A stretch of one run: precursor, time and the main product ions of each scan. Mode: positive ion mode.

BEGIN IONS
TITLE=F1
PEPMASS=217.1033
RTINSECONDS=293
217.104 100
210.925 26
151.943 17
74.930 13
END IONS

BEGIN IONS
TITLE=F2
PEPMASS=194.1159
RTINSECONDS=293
194.115 100
170.983 8
167.064 5
135.040 12
134.077 15
131.957 13
END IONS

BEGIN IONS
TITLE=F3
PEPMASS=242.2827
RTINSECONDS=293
242.281 100
198.223 10
178.921 14
END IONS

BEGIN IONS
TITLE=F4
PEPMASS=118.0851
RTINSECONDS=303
118.084 100
115.525 13
END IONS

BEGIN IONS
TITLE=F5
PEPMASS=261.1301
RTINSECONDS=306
261.129 100
259.114 15
129.048 10
89.058 12
81.067 15
END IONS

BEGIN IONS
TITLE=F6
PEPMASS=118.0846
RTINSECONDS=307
118.084 100
112.939 14
END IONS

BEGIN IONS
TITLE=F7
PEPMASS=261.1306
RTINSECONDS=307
261.127 100
232.130 13
192.892 7
113.959 10
80.947 9
END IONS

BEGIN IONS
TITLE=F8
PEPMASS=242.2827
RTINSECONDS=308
242.281 100
224.082 10
90.977 9
85.099 14
END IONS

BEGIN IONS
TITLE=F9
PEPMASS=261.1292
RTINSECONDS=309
261.126 100
239.999 8
147.099 11
135.103 7
END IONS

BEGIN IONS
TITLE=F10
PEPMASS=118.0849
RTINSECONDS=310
118.084 100
85.944 6
END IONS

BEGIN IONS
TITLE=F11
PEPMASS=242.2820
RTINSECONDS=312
242.285 100
235.945 8
193.053 6
137.113 11
END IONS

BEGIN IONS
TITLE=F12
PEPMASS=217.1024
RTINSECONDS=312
217.104 100
210.918 13
END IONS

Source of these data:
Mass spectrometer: maXis
Run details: run type: blank
Data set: AMG 500 09202016
MassIVE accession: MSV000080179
